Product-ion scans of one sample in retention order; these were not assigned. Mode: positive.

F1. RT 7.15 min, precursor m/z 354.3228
strong (>30%): 331.3026 338.3425
medium (5-30%): 77.0062 95.0145 100.0749 113.0785 127.0928 147.0820 163.1517 184.0749 295.2926 310.3150 313.2882 321.3158 332.2974 333.2992 339.3487 354.3190

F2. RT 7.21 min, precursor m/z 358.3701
strong (>30%): 358.3708
medium (5-30%): 77.0371 93.0676 95.0844 97.1019 135.1217 165.0591 188.0739 255.2380 259.0990 297.3385 331.9123 339.3270 341.3617 349.7372 356.2789 356.3234 356.3577

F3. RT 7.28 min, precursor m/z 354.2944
strong (>30%): 184.0723 331.3036
medium (5-30%): 75.0277 77.0090 95.0168 99.0616 113.0851 125.0756 129.0722 131.0942 133.0669 264.2697 295.2873 313.2905 330.2527 332.3019 338.3464 349.2295

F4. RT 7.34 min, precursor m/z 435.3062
strong (>30%): 98.9859 377.2720 378.2683 435.3032
medium (5-30%): 100.9908 151.1462 152.1456 157.1210 159.1178 177.1088 177.1608 197.0114 198.9913 214.9822 215.0215 233.8248 311.2382 321.1551

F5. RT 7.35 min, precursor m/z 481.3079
strong (>30%): 283.2647 481.3078
medium (5-30%): 89.0605 90.0640 102.0690 133.0869 177.1107 284.2673 478.8204 479.3344
weak (<5%): 137.1287 143.1174 151.1201 219.1191 221.2387 240.2464 479.2826

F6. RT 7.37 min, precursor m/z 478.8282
strong (>30%): 283.2622
medium (5-30%): 87.0454 98.9839 133.0864 223.1318 239.2387 284.2703 351.1995 435.3754 476.3835
weak (<5%): 113.0606 188.1031 206.0769 222.1419 240.2430 304.1875 329.2355 471.3121

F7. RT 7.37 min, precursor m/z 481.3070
strong (>30%): 283.2637 481.3076
medium (5-30%): 89.0593 133.0872 284.2661 479.3318
weak (<5%): 87.0443 131.0706 155.1036 177.1121 183.1779 188.1077 199.1701 221.1398 239.2387 327.2016 472.2841 479.2073

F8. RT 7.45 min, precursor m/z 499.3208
strong (>30%): 499.3272
medium (5-30%): 87.0418 124.0804 133.0885 137.1286 144.0814 162.0890 174.1974 178.1189 179.1170 209.0188 229.1925 261.2350 264.2357 455.4186 464.3596 481.3645 497.3364

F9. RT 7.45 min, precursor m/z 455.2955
strong (>30%): 455.2970
medium (5-30%): 130.0673 142.9366 151.1502 199.1724 201.0263 249.2639 259.2429 283.2585 334.8390 352.2708 366.2023 371.2191 403.2474 406.2774 437.3255 438.3203 438.3502

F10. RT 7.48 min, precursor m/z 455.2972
strong (>30%): 455.2994
medium (5-30%): 117.0882 158.0958 177.1627 229.0387 229.1168 267.1334 273.2550 283.2657 309.2753 333.1080 333.2823 352.2401 362.3472 410.1993 410.3547 452.3782 453.3555

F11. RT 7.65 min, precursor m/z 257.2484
strong (>30%): 257.2493
medium (5-30%): 85.1009 93.0690 97.0623 109.1036 117.0903 125.0939 140.0771 163.1489 172.1336 176.0845 195.1559 228.1627

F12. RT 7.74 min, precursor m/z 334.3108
strong (>30%): 334.3072
medium (5-30%): 81.0361 109.0573 226.2225 277.8766 332.3212

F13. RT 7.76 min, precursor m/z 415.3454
strong (>30%): 309.2763 310.2822
medium (5-30%): 81.0742 128.1045 133.0768 139.1095 151.0769 175.1469 236.2370 237.1765 246.0686 258.1699 282.3261 297.2731 303.9272 321.3410 372.8091 381.1286

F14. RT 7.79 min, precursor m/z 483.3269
strong (>30%): 481.3499
medium (5-30%): 481.2777 483.3272
weak (<5%): 192.1593 225.2224 297.2860 449.3697

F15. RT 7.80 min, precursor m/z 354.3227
strong (>30%): 131.0879 184.0734 313.2914 331.3041 354.3193
medium (5-30%): 75.0257 99.0610 113.0767 115.0598 117.0733 129.1155 148.0889 245.2390 264.2718 295.2851 332.2313 332.2970 349.3077

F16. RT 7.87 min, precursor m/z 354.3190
strong (>30%): 313.2900 331.3024 354.3189
medium (5-30%): 75.0250 77.0046 111.1182 113.0775 117.0738 131.0876 147.0866 184.0729 264.2654 295.2822 314.2929 331.2612 332.3058 349.3172 350.3062

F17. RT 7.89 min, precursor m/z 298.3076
strong (>30%): 256.2633 257.2658 298.3106
medium (5-30%): 97.1057 127.0375 227.0235 279.8982
weak (<5%): 85.0971 89.0607 122.0877 142.1216 214.1153 227.1787 241.7603 250.0897 256.2093 259.2205 295.9975

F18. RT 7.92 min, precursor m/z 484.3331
strong (>30%): 311.2969
medium (5-30%): 83.0867 97.0983 144.0715 171.1466 177.1123 188.0952 193.1427 201.1701 312.2946 312.3181 315.3068 322.2262 438.2460 443.3213 481.2633 481.3471 482.3893

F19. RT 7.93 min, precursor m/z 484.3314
strong (>30%): 311.2973
medium (5-30%): 81.0321 83.0856 111.0717 111.1139 115.1103 133.0839 138.0633 173.0802 175.1374 177.1179 312.3041 327.2906 359.2787 419.2052 457.2885 469.3755 481.3541

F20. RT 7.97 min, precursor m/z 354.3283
strong (>30%): 313.2923 331.3020
medium (5-30%): 77.0061 89.0470 117.0731 131.0925 147.0649 147.0850 264.2675 295.2821 314.2920 332.3075 351.3177
weak (<5%): 103.0788 129.0731 130.0749 167.1794 170.1504

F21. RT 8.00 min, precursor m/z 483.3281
strong (>30%): 483.3302
medium (5-30%): 87.0457 98.9881 109.1028 113.0588 117.0900 120.0816 129.1055 145.1004 159.1111 201.1634 230.8748 231.2215 243.2088 353.6817 369.2391 403.3809 464.2805

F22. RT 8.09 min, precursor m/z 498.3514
strong (>30%): 311.2923 498.3459
medium (5-30%): 93.0695 98.9845 108.0862 151.1452 155.0078 165.1667 171.0327 194.1281 203.9007 207.2136 217.9592 229.1614 235.0274 331.1892 333.3298 437.3479

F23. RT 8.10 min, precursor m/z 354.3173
strong (>30%): 313.2944 331.3036 354.3212
medium (5-30%): 85.0997 97.1032 117.0780 127.0929 131.0882 147.0832 149.0987 184.0735 265.2739 295.2816 332.3076 333.3058 334.6992 338.3511 349.2949

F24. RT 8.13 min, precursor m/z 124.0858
strong (>30%): 124.0865
medium (5-30%): 120.5414
weak (<5%): 114.9694

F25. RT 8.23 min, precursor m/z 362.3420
strong (>30%): 362.3448
medium (5-30%): 81.0327 95.0508 109.0973 123.1117 166.1216 175.0590 208.1791 245.2295 250.2172 289.2578 327.9620 360.3253

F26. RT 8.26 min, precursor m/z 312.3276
strong (>30%): 312.3279
weak (<5%): 85.0956 97.1013 182.1215 193.1982 212.0909 268.2958 270.2739 271.2629 293.2079 293.2912 310.3105

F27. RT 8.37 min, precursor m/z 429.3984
strong (>30%): 109.1012
medium (5-30%): 81.0688 110.1030 127.1132 203.1123 267.2684 393.3718 411.3853 427.3097
weak (<5%): 79.0511 83.0850 98.1055 109.1374 117.0900 182.0800 209.0914 394.3882

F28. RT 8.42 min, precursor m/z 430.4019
strong (>30%): 109.1004
medium (5-30%): 110.1024 127.1131 164.0826 164.9878 165.0875 178.9960 189.0915 191.0884 191.1096 194.9934 197.0107 229.0183 326.7847 337.3251 393.3698 394.3757 428.3105

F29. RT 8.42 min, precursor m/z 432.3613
strong (>30%): 98.9841 164.0806 189.0936 191.1075 197.0122 432.3575
medium (5-30%): 110.1052 151.0799 152.0837 164.9819 165.0885 173.0960 178.9994 192.1118 214.9868 284.7890 394.3681 430.3988

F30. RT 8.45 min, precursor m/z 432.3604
strong (>30%): 98.9857 179.0010 191.1062 194.9948 229.0046 432.3599
medium (5-30%): 164.0845 164.9868 174.0738 189.0952 191.0527 197.0073 198.9824 203.1119 283.0828 414.3514 415.3494 430.4109

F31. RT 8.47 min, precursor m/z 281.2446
strong (>30%): 83.0460 84.0816 139.1390 220.0201 231.9063 257.9012 263.2274
medium (5-30%): 95.0844 116.0641 181.1866 203.8800 208.8812 266.2824 281.2448

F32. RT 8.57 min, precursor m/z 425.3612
strong (>30%): 425.3579
medium (5-30%): 107.0829 115.9681 135.1118 156.9610 157.1046 170.1553 214.1747 255.1716 384.3698 423.3054
weak (<5%): 147.1192 215.1461 233.1788 271.2456 282.0947 307.2307 366.3817

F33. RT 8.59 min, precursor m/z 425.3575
strong (>30%): 425.3618
medium (5-30%): 87.0443 88.8951 117.0904 135.9624 145.0879 149.0501 182.1071 221.1214 221.1514 256.2691 300.2805 423.3668
weak (<5%): 180.9893 213.1654 241.1601 379.3091 408.3834

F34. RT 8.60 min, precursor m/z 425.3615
strong (>30%): 425.3565
medium (5-30%): 121.0893 135.0814 145.0853 163.1411 191.1518 193.1265 197.1300 215.0843 218.1707 218.2033 268.2722 273.2431 305.2044 347.3257 379.1810 383.3575 423.2503

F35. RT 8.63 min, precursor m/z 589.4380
strong (>30%): 87.0434 117.0906 133.0882 227.1999 352.2542
medium (5-30%): 115.1178 119.1145 175.1310 227.1438 228.2075 291.2162 310.3067 334.2402 416.3111 449.8229 517.5208 586.0429 587.5085

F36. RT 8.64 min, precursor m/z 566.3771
strong (>30%): 227.2012 282.2817 566.3741
medium (5-30%): 87.0493 101.0900 109.1044 182.1601 259.2062 281.2901 299.3000 309.1842 310.3092 327.3385 546.0780 563.3339 563.4396 564.3545 564.4329

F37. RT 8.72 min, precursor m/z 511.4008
strong (>30%): 511.3985
medium (5-30%): 81.0631 101.1030 108.0848 137.1051 227.1995 255.1109 256.2652 264.2673 297.6760 335.2778 337.2803 446.4242 469.3867
weak (<5%): 111.0489 230.1868 236.2391 358.9407

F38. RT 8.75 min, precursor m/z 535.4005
strong (>30%): 117.0903 175.1320 186.1234 215.1491 233.1732 282.2797
medium (5-30%): 81.0287 108.0905 133.0858 137.1156 145.1040 244.1649 264.2721 273.1828 281.2946 313.1969 389.2529 533.3895

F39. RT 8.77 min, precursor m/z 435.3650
strong (>30%): 98.9845 164.9864 433.2975
medium (5-30%): 97.1009 100.9931 176.9845 179.0010 180.0017 180.9922 181.9794 195.9989 197.0131 198.9929 213.0086 214.0108 214.9822 229.9995 281.1092

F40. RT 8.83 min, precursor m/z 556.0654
strong (>30%): 117.0910 175.1323 186.1226 233.1760 553.4091 554.4106
medium (5-30%): 81.0307 87.0455 118.0929 124.0868 158.1061 161.1338 215.1478 244.1651 273.1866 371.2336 508.2107 553.3149

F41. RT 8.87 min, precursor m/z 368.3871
strong (>30%): 368.3916
medium (5-30%): 136.0388 187.1139 213.2084 228.2332 254.2000 268.9591 355.0492 366.2455 366.3433

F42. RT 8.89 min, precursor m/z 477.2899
strong (>30%): 98.9829 435.3566
medium (5-30%): 128.1508 145.1019 179.1115 219.0846 253.0444 267.1756 268.1783 293.6909 309.1091 365.1665 421.2220 421.2639
weak (<5%): 207.1018 227.2009 363.1677 475.3885

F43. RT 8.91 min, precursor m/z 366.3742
strong (>30%): 366.3781
medium (5-30%): 84.0894 101.0752 107.0859 128.1430 135.1046 181.1561 189.1637 233.2260 237.2162 256.2693 264.2607 285.3060 319.3407 336.2290 349.3436 350.3524 364.3446

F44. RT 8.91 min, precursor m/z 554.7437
strong (>30%): 117.0910 175.1338 186.1251
medium (5-30%): 81.0313 108.0871 118.0931 137.1092 146.1115 157.1031 176.1417 215.1458 227.1988 233.1729 234.1762 244.1632 255.1570 273.1844 291.2153

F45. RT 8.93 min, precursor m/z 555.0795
strong (>30%): 117.0909 175.1326 186.1222 233.1772
medium (5-30%): 81.0307 82.0325 87.0440 99.0802 101.0976 118.0948 137.1060 204.1539 215.1460 234.1787 244.1678 273.1868 291.2130 349.2612

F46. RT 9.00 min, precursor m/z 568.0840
strong (>30%): 117.0895 175.1335 233.1707 282.2815 565.5600
medium (5-30%): 99.0806 108.0861 146.1151 166.1283 176.1397 186.1260 195.0067 262.2536 291.2086 299.3038 310.3114 367.2773 566.5289

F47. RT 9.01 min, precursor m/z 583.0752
strong (>30%): 117.0918 186.1273 282.2794 302.2131 310.3092 324.2876 563.5582
medium (5-30%): 101.0897 175.1267 215.1574 244.1670 273.1917 280.2675 283.2800 284.2914 308.3021 580.5587 581.5538

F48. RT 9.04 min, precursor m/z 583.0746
strong (>30%): 81.0316 117.0914 175.1333 186.1311 215.1463 233.1758 280.2671 282.2785 324.2954 325.3012 563.5557 579.5477 580.5443 581.5589
medium (5-30%): 299.3102 302.2083 310.3113 535.5314

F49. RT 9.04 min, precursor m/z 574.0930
strong (>30%): 117.0905 175.1317 233.1762
medium (5-30%): 81.0314 101.0959 108.0858 157.0975 157.1238 176.1371 186.1235 215.1431 244.1668 271.1948 273.1888 291.2179 349.2638 429.2842 572.0297

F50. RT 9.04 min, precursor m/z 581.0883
strong (>30%): 81.0315 117.0917 175.1348 233.1754 282.2792 283.2812 299.3115 324.2861 579.5524
medium (5-30%): 157.0994 244.1697 273.1861 280.2649 281.2926 310.3131 341.3206 448.3015 564.5605

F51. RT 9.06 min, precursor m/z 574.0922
strong (>30%): 117.0913 175.1332 186.1248 233.1752 244.1667 291.2183
medium (5-30%): 81.0314 115.0732 137.1051 195.1472 204.1515 215.1448 221.1530 313.1963 429.2868 563.3777 571.4158 572.0357

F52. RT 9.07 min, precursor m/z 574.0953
strong (>30%): 117.0903 175.1335 186.1233
medium (5-30%): 81.0298 99.0792 108.0858 115.0765 118.0918 146.1131 204.1553 215.1452 233.1744 234.1838 244.1677 262.2008 291.2169 313.1961 349.2582

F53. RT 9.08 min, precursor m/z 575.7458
strong (>30%): 117.0905 175.1326 186.1227 215.1465 233.1743
medium (5-30%): 81.0295 99.0796 115.0740 146.1091 157.1065 176.1346 204.1549 244.1653 273.1854 291.2155 389.2480 487.3282 545.3710

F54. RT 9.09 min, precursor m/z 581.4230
strong (>30%): 81.0313 117.0911 175.1309 186.1232 215.1461 273.1871 282.2806 324.2929 579.5444
medium (5-30%): 244.1653 247.8350 248.1633 281.2987 283.2791 296.2634 310.3072 331.2298 429.2823

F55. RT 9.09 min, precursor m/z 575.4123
strong (>30%): 117.0909 175.1334 186.1246 215.1444 233.1749
medium (5-30%): 81.0313 99.0808 101.0949 115.0752 146.1138 157.1044 195.8078 204.1563 244.1668 273.1929 291.2180 407.2991 575.4167

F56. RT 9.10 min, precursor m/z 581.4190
strong (>30%): 117.0923 186.1208 215.1474 244.1664 273.1870 282.2806 296.2538 324.2924 579.5489
medium (5-30%): 99.0788 175.1327 233.1724 283.2741 291.2205 299.3020 310.3101 371.2499 563.3836

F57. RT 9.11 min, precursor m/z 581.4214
strong (>30%): 99.0799 117.0904 175.1324 282.2786 296.2569 579.5466
medium (5-30%): 81.0706 157.1161 186.1230 215.1445 233.1718 244.1646 273.1880 302.2149 311.3138 324.2916 324.3080 517.3850

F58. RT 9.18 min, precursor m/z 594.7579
strong (>30%): 115.0768 117.0902 175.1304 186.1239 233.1800 234.1782 291.2198 310.3094
medium (5-30%): 81.0313 87.0414 99.0796 133.0838 215.1443 227.2074 255.1559 267.2461 334.2394 591.0617

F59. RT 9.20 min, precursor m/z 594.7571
strong (>30%): 117.0905 175.1335 186.1238 233.1763 244.1631 310.3136
medium (5-30%): 81.0315 87.0421 99.0819 146.1156 215.1477 234.1767 273.1884 291.2109 349.2549 389.2431 487.3268 591.4754

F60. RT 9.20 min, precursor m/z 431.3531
strong (>30%): 98.9838 167.0711 431.3585
medium (5-30%): 80.9716 81.0706 135.0791 137.0559 151.0731 165.0554 165.0904 168.0773 177.0889 193.0869 231.1382 291.1927 429.2823 429.3259 429.3743

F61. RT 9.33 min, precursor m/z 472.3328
strong (>30%): 98.9857 135.1236
medium (5-30%): 95.0840 167.0726 175.1462 185.1487 199.0641 247.1795 264.2712 291.2129 313.2959 337.3024 349.3467 355.2517 361.1921 426.3578 435.3571 455.3833

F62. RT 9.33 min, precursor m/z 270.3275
strong (>30%): 83.0869 218.8615

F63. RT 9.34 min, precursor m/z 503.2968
strong (>30%): 131.0863 132.1046 133.0850 135.1201 163.1482 168.0757 171.1205 187.1490 231.1184 235.1327 245.1494 365.1374 399.2391 458.2796 487.3955 501.2616 501.3617 501.3938

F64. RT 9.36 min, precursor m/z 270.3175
strong (>30%): 270.3154
medium (5-30%): 85.1028 86.0515 97.0647 112.0832 228.2376 238.1310 263.7321
weak (<5%): 185.0975 189.1639 252.2018 268.2142

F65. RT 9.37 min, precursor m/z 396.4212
strong (>30%): 396.4225
medium (5-30%): 228.2333 379.3284
weak (<5%): 87.0471 127.1425 157.1010 172.1488 172.1685 185.1326 200.2034 225.2192 256.2619 257.2068 266.1713 368.3357 394.2134 394.7520

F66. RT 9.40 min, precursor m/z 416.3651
strong (>30%): 151.0761 416.3652
medium (5-30%): 119.0855 123.0800 150.0696 152.0821 163.0746 177.0895 191.1098 414.3682
weak (<5%): 122.0743 133.0882 145.0887 176.0888 191.1438 205.1239 283.2119 414.3038

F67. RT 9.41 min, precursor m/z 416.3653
strong (>30%): 151.0758 416.3647
medium (5-30%): 150.0686 152.0819 177.0905 191.1074
weak (<5%): 123.0813 166.0948 205.1215

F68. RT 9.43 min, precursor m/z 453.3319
strong (>30%): 187.0382 453.3347
medium (5-30%): 283.2545 313.2540 391.3030 451.2091
weak (<5%): 115.0770 137.1311 147.1145 183.2148 189.0338 205.0507 263.2795 310.2211 383.2662 408.4329 412.3731 414.2459

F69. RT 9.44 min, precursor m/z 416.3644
strong (>30%): 151.0753 416.3651
medium (5-30%): 150.0674 152.0802 177.0921 191.1086
weak (<5%): 123.0821 178.0955 205.1225

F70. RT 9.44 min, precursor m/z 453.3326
strong (>30%): 187.0357 453.3333
medium (5-30%): 91.0763 98.9836 99.1179 109.0990 159.0845 199.1707 212.2416 215.1404 275.1212 381.1636 397.3036 414.2749 450.4184 450.8151 451.2250 451.3881

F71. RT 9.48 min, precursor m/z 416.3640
strong (>30%): 151.0761 416.3647
medium (5-30%): 150.0672 152.0805 191.1066 414.2989
weak (<5%): 119.0860 164.0826 177.0907 205.1227 219.1377

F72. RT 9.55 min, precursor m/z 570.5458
strong (>30%): 266.2835 284.2905 534.5405 552.5372 553.5449
medium (5-30%): 87.0464 101.1028 242.1935 255.2886 264.2682 282.2759 284.2130 285.3022 458.4157 535.5022 551.5115 568.4310 568.5248

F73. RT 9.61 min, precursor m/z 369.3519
strong (>30%): 369.3562
medium (5-30%): 97.1016 100.0742 120.0892 121.1009 125.1195 133.0993 135.1178 137.1337 147.1192 175.1506 258.1764 258.2155 261.2635 283.0349 327.2108 335.2958 355.0761

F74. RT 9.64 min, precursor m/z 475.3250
strong (>30%): 98.9843
medium (5-30%): 137.0581 267.1671 419.2409 435.3610 472.3290 473.2641 473.3178 475.3231
weak (<5%): 91.0371 121.0121 123.1158 125.1253 139.0230 239.2435 313.2712 397.3074 472.3833

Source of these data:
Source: Homo sapiens
Instrument: maXis
Study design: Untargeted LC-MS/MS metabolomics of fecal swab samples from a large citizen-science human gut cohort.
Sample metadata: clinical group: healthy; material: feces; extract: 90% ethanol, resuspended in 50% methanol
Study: AmericanGut3K dataset
Tags: Fecal
